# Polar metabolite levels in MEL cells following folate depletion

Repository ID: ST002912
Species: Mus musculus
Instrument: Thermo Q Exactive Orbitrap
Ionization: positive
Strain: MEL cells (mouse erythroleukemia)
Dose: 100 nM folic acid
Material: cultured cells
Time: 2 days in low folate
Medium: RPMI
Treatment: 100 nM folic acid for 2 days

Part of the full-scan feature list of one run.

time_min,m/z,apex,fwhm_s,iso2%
1.88,278.247,1.3e5,4,-
1.90,320.170,4.7e5,8,-
1.90,348.201,3.4e5,7,-
1.90,506.359,3.4e5,17,-
1.90,289.292,3.1e5,14,-
1.90,551.390,2.8e5,11,-
1.90,329.279,2.8e5,9,-
1.90,729.589,2.7e5,13,-
1.90,428.275,2.6e5,39,-
1.90,764.596,2.6e5,6,-
1.90,360.180,2.5e5,10,-
1.90,573.302,2.4e5,7,-
1.90,499.348,2.2e5,13,-
1.90,307.247,1.9e5,10,-
1.90,425.302,1.9e5,20,-
1.90,288.253,1.8e5,10,-
1.90,360.310,1.8e5,6,-
1.90,432.237,1.7e5,11,-
1.90,382.295,1.5e5,7,-
1.90,316.211,1.5e5,14,-
1.90,362.326,1.3e5,4,-
1.91,498.282,6.5e5,13,8
1.91,508.340,6.4e5,16,-
1.91,280.175,4.1e5,7,-
1.91,534.295,6.9e4,14,-
1.93,438.297,8.4e5,14,4
1.93,466.328,7.8e5,16,-
1.93,84.283,7.6e5,29,-
1.93,192.138,5.1e5,9,-
1.93,330.336,5.0e5,20,-
1.93,331.204,4.4e5,9,-
1.93,397.270,4.4e5,17,-
1.93,300.216,4.1e5,9,-
1.93,468.344,4.0e5,14,-
1.93,376.305,3.4e5,10,-
1.93,82.731,3.1e5,10,-
1.93,263.148,2.8e5,7,-
1.93,235.154,2.6e5,6,-
1.93,799.668,2.5e5,48,-
1.93,440.313,2.4e5,17,-
1.93,308.206,2.2e5,7,-
1.93,272.221,2.2e5,9,-
1.93,270.206,2.1e5,9,-
1.93,317.279,1.9e5,4,-
1.93,364.196,1.8e5,6,-
1.93,543.327,1.7e5,4,-
1.93,284.185,1.7e5,6,-
1.93,478.329,1.6e5,4,-
1.93,416.300,1.6e5,4,-
1.93,538.422,1.6e5,11,-
1.93,344.242,1.5e5,10,-
1.93,517.330,3.3e5,13,-
1.95,518.321,8.5e5,19,-
1.95,583.323,8.5e5,23,-
1.95,234.133,7.9e5,7,-
1.95,262.164,6.3e5,7,-
1.95,758.601,6.3e5,10,-
1.95,564.357,4.3e5,10,-
1.95,218.121,3.9e5,7,-
1.95,237.196,3.6e5,51,-
1.95,207.159,3.6e5,6,-
1.95,702.540,3.2e5,40,-
1.95,694.562,3.0e5,7,-
1.95,536.370,2.9e5,16,-
1.95,255.158,2.6e5,6,-
1.95,700.525,2.4e5,20,-
1.95,858.596,2.2e5,6,-
1.95,266.196,2.1e5,6,-
1.95,280.263,2.0e5,22,-
1.95,332.278,2.0e5,6,-
1.95,365.300,1.9e5,10,-
1.95,331.247,1.9e5,7,-
1.95,464.282,1.9e5,7,-
1.95,400.305,1.8e5,13,-
1.95,302.195,1.6e5,4,-
1.95,290.196,1.5e5,4,-
1.95,500.303,1.4e5,10,-
1.95,452.276,3.0e5,15,-
1.95,542.323,2.2e5,17,-
1.95,260.131,1.7e5,7,-
1.95,522.284,7.7e4,13,-
1.97,608.389,4.1e5,20,-
1.97,466.292,2.9e5,16,-
1.97,265.190,2.5e5,9,-
1.97,516.305,2.4e5,13,-
1.97,726.504,2.0e5,7,-
1.97,815.690,2.0e5,51,-
1.97,296.242,2.0e5,6,-
1.97,408.222,2.0e5,7,-
1.97,168.138,1.9e5,16,-
1.97,452.312,1.8e5,7,-
1.97,372.274,1.4e5,10,-
1.97,329.152,1.3e5,3,-
1.97,331.339,1.3e5,6,-
1.97,358.222,1.2e5,6,-
1.97,426.260,1.2e5,4,-
2.00,163.133,9.0e5,9,-
2.00,324.164,3.6e5,7,-
2.00,504.341,3.3e5,18,-
2.00,258.115,2.4e5,10,-
2.00,346.258,2.4e5,4,-
2.00,860.612,2.0e5,9,-
2.00,434.338,1.6e5,13,-
2.00,510.319,1.6e5,19,-
2.00,257.222,1.4e5,6,-
2.00,344.315,1.4e5,4,-
2.00,471.307,1.3e5,14,-
2.00,318.227,1.2e5,3,-
2.00,352.196,2.5e5,6,-
2.02,171.149,7.3e5,416,-
2.02,172.133,6.1e5,246,-
2.02,282.278,5.6e5,23,-
2.02,157.133,5.5e5,19,-
2.02,152.128,5.2e5,4,-
2.02,261.253,4.8e5,7,-
2.02,371.228,4.8e5,7,-
2.02,194.117,2.6e5,7,-
2.02,200.164,2.5e5,22,-
2.02,285.180,2.0e5,11,-
2.02,112.087,2.0e5,14,-
2.02,294.190,1.8e5,11,-
2.02,284.170,1.7e5,6,-
2.02,344.298,1.7e5,11,-
2.02,348.274,1.6e5,7,-
2.02,357.235,1.6e5,4,-
2.02,259.237,1.6e5,4,-
2.02,538.350,1.6e5,11,-
2.02,274.201,1.5e5,6,-
2.02,276.159,1.5e5,7,-
2.02,258.242,1.5e5,3,-
2.02,862.627,1.4e5,6,-
2.02,276.138,1.4e5,6,-
2.02,306.190,1.2e5,4,-
2.05,476.306,8.6e5,10,-
2.05,440.276,6.0e5,10,-
2.05,242.175,5.8e5,10,-
2.05,450.320,4.6e5,11,-
2.05,237.169,3.9e5,7,-
2.05,432.310,3.2e5,10,-
2.05,275.148,2.8e5,7,-
2.05,263.112,2.6e5,7,-
2.05,414.299,2.2e5,10,-
2.05,371.326,2.1e5,16,-
2.05,454.328,2.0e5,14,-
2.05,706.571,1.9e5,6,-
2.05,144.927,1.9e5,10,-
2.05,208.169,1.7e5,6,-
2.05,299.277,1.7e5,14,-
2.05,380.146,1.4e5,7,-
2.05,467.348,1.3e5,10,-
2.05,328.320,1.3e5,17,-
2.05,390.284,1.2e5,7,-
2.05,497.380,1.1e5,14,-
2.05,301.284,2.6e5,11,-
2.05,268.175,1.5e5,7,-
2.05,536.270,1.3e5,7,-
2.07,308.170,7.8e5,7,-
2.07,512.334,6.4e5,13,-
2.07,254.159,2.7e5,7,-
2.07,777.582,2.2e5,7,-
2.07,87.175,2.0e5,13,-
2.07,689.557,1.8e5,6,-
2.07,266.172,1.1e5,6,-
2.07,354.284,1.0e5,4,-
2.07,301.292,5.9e5,22,-
2.07,280.138,4.3e5,7,-
2.09,350.210,3.8e5,7,-
2.09,120.081,2.0e5,7,-
2.09,495.379,2.0e5,10,-
2.09,779.539,2.0e5,7,-
2.09,78.279,1.5e5,6,-
2.09,217.191,1.4e5,6,-
2.09,324.201,1.3e5,4,-
2.09,416.284,1.2e5,4,-
2.09,296.170,1.1e5,12,-
2.10,286.164,6.3e5,9,-
2.10,305.152,2.6e5,7,-
2.10,279.170,1.6e5,10,-
2.12,238.201,5.6e5,7,-
2.12,258.133,2.7e5,7,-
2.12,570.337,2.5e5,10,-
2.12,210.170,2.3e5,6,-
2.12,327.200,1.9e5,7,-
2.12,786.523,1.7e5,6,-
2.12,784.509,1.7e5,13,-
2.12,350.180,1.6e5,9,-
2.12,269.222,1.4e5,7,-
2.12,274.273,1.4e5,17,-
2.12,286.212,1.2e5,4,-
2.12,522.320,9.0e4,4,-
2.12,508.238,8.7e4,4,-
2.14,298.273,6.9e5,19,-
2.14,273.253,6.3e5,250,-
2.14,190.089,3.8e5,7,-
2.14,266.222,3.7e5,11,-
2.14,229.199,2.3e5,12,-
2.14,321.147,1.9e5,6,-
2.14,144.138,1.8e5,12,-
2.14,151.096,1.7e5,6,-
2.14,358.233,1.7e5,9,-
2.14,260.131,1.4e5,6,-
2.14,313.175,1.4e5,6,-
2.14,534.313,1.3e5,7,-
2.14,318.227,1.1e5,7,-
2.14,287.168,1.1e5,6,-
2.15,275.232,6.6e5,5,-
2.15,526.257,2.4e5,9,-
2.15,372.259,1.1e5,6,-
2.17,245.185,8.9e5,7,-
2.17,124.087,7.8e5,9,-
2.17,230.175,7.1e5,6,-
2.17,212.164,6.5e5,9,-
2.17,360.362,6.5e5,41,-
2.17,142.123,5.7e5,9,-
2.17,528.273,4.5e5,6,-
2.17,210.133,3.4e5,6,-
2.17,214.180,3.3e5,281,-
2.17,286.273,3.0e5,19,-
2.17,254.247,2.7e5,14,-
2.17,156.138,2.6e5,9,-
2.17,260.185,2.2e5,6,-
2.17,315.263,2.1e5,9,-
2.17,255.120,2.1e5,4,-
2.17,407.311,2.0e5,4,-
2.17,478.301,2.0e5,4,-
2.17,297.058,2.0e5,20,-
2.17,158.117,1.9e5,6,-
2.17,705.583,1.9e5,7,-
2.17,708.510,1.8e5,7,-
2.17,153.138,1.7e5,6,-
2.17,302.268,1.7e5,10,-
2.17,87.092,1.7e5,33,-
2.17,437.242,1.6e5,4,-
2.17,265.097,1.5e5,4,-
2.17,450.269,1.5e5,4,-
2.17,412.245,1.5e5,6,-
2.17,281.095,1.3e5,4,-
2.17,310.185,1.1e5,4,-
2.17,342.238,1.1e5,3,-
2.17,484.302,1.1e5,7,-
2.17,362.253,3.2e5,6,-
2.17,440.204,2.0e5,7,-
2.19,380.255,8.7e5,10,-
2.19,283.174,7.0e5,6,-
2.19,219.112,6.8e5,10,-
2.19,316.284,6.4e5,17,-
2.19,218.084,6.4e5,6,-
2.19,215.127,6.2e5,6,-
2.19,229.154,4.3e5,10,-
2.19,275.142,4.0e5,4,-
2.19,202.086,3.7e5,9,-
2.19,328.232,3.6e5,6,-
2.19,446.259,3.4e5,3,-
2.19,302.305,3.2e5,29,-
2.19,245.222,3.0e5,6,-
2.19,288.156,2.8e5,4,-
2.19,174.149,2.3e5,6,-
2.19,303.227,2.1e5,4,-
2.19,490.285,2.0e5,6,-
2.19,472.275,1.8e5,7,-
2.19,371.181,1.7e5,4,-
2.19,167.106,1.5e5,9,-
2.19,274.165,1.5e5,9,-
2.19,399.394,1.3e5,6,-
2.19,453.343,1.2e5,7,-
2.19,334.222,1.2e5,4,-
2.19,392.184,1.1e5,6,-
2.19,265.154,1.1e5,4,-
2.19,344.242,1.1e5,4,-
2.19,514.258,1.1e5,4,-
2.19,494.266,1.1e5,6,-
2.19,352.224,1.0e5,6,-
2.19,316.175,9.4e4,4,-
2.19,299.148,9.4e4,3,-
2.19,490.258,3.8e5,4,-
2.19,378.239,1.5e5,9,-
2.19,288.180,1.1e5,9,-
2.19,419.228,7.0e4,6,-
2.21,176.074,9.0e5,4,-
2.21,442.219,8.7e5,4,-
2.21,128.107,6.1e5,25,-
2.21,488.242,5.4e5,4,-
2.21,400.172,4.9e5,4,-
2.21,287.232,4.9e5,4,-
2.21,198.149,4.3e5,6,-
2.21,261.217,4.1e5,4,-
2.21,361.244,4.1e5,3,-
2.21,263.138,4.0e5,3,-
2.21,316.186,3.6e5,3,-
2.21,402.233,2.9e5,4,-
2.21,374.170,2.4e5,4,-
2.21,689.557,2.3e5,14,-
2.21,731.604,2.2e5,27,-
2.21,838.557,2.2e5,14,-
2.21,344.206,1.9e5,12,-
2.21,262.165,1.6e5,4,-
2.21,299.161,1.5e5,4,-
2.21,664.526,1.5e5,9,-
2.21,252.144,1.5e5,12,-
2.21,186.149,1.4e5,277,-
2.21,183.149,1.4e5,64,-
2.21,880.585,1.3e5,7,-
2.21,290.207,1.3e5,7,-
2.21,474.225,1.3e5,4,-
2.21,254.160,1.3e5,4,-
2.21,476.242,1.3e5,4,-
2.21,340.259,1.2e5,4,-
2.21,348.238,1.1e5,4,-
2.21,709.514,1.1e5,6,-
2.21,442.255,1.1e5,3,-
2.21,373.243,1.1e5,4,-
2.21,305.243,1.1e5,4,-
2.21,279.076,1.1e5,7,-
2.21,276.180,1.1e5,4,-
2.21,315.143,1.1e5,6,-
2.21,320.206,9.8e4,6,-
2.21,400.243,9.7e4,6,-
2.21,285.290,9.7e4,6,-
2.21,425.275,9.5e4,4,-
2.21,428.205,9.5e4,4,-
2.24,814.685,6.5e5,68,-
2.24,758.600,3.3e5,6,-
2.24,837.616,2.6e5,12,-
2.24,728.556,2.2e5,26,-
2.24,751.544,1.9e5,38,-
2.24,821.622,1.9e5,10,-
2.24,369.351,1.7e5,20,-
2.24,317.287,1.6e5,16,-
2.24,358.207,1.6e5,4,-
2.24,627.533,1.5e5,19,-
2.24,795.570,1.5e5,7,-
2.24,136.076,1.4e5,10,-
2.24,693.524,1.3e5,6,-
2.24,412.209,1.1e5,6,-
2.24,370.354,8.1e4,6,-
2.24,328.222,8.1e4,13,-
2.24,416.213,7.9e4,4,-
2.26,748.523,1.8e5,22,-
2.26,722.509,1.7e5,7,-
2.26,675.542,1.7e5,23,-
2.26,302.296,8.0e4,3,-
2.29,648.628,2.0e5,35,-
2.29,754.571,1.7e5,26,-
2.29,186.112,1.6e5,15,-
2.29,450.226,1.6e5,7,-
2.29,257.152,1.2e5,6,-
2.29,212.164,1.0e5,6,-
2.29,136.062,7.9e4,6,-
2.29,251.981,7.0e4,4,-
2.31,133.086,1.5e5,12,-
2.31,298.346,8.9e4,6,-
2.33,177.112,3.2e5,19,-
2.33,822.634,1.6e5,20,-
2.33,158.117,1.5e5,7,-
2.33,842.660,1.1e5,20,-
2.33,279.137,7.5e4,6,-
2.36,761.618,1.4e5,7,-
2.36,791.540,1.4e5,19,-
2.36,318.300,1.2e5,26,-
2.36,125.107,1.2e5,9,-
2.36,250.050,1.1e5,7,-
2.36,83.060,9.9e4,12,-
2.36,726.504,9.2e4,7,-
2.38,189.179,1.6e5,28,-
2.38,904.589,1.5e5,15,-
2.38,798.538,1.4e5,20,-
2.38,838.627,1.4e5,17,-
2.38,831.569,1.2e5,6,-
2.38,185.184,1.1e5,6,-
2.38,528.257,1.0e5,4,-
2.38,284.331,9.1e4,4,-
2.38,368.425,9.1e4,12,-
2.38,100.112,8.9e4,9,-
2.38,862.626,8.1e4,9,-
2.41,227.175,2.0e5,23,-
2.41,152.128,1.1e5,6,-
2.41,279.093,7.6e4,7,-
2.41,283.190,7.3e4,4,-
2.43,215.978,4.5e5,10,-
2.43,183.092,1.5e5,10,-
2.43,360.310,1.1e5,4,-
2.43,756.588,9.3e4,6,-
2.46,301.118,3.4e5,17,-
2.46,167.081,1.6e5,13,-
2.46,722.509,1.4e5,16,-
2.46,261.036,1.2e5,7,-
2.46,693.525,1.0e5,7,-
2.46,233.005,1.0e5,7,-
2.46,75.100,9.8e4,7,-
2.46,257.151,8.9e4,4,-
2.46,388.253,8.1e4,4,-
2.46,260.185,7.4e4,4,-
2.46,483.200,7.0e4,25,-
2.48,144.138,1.6e5,266,-
2.48,96.081,1.4e5,61,-
2.48,702.505,1.4e5,31,-
2.48,124.076,1.3e5,7,-
2.48,801.618,1.3e5,19,-
2.48,136.021,1.2e5,22,-
2.48,793.554,1.1e5,6,-
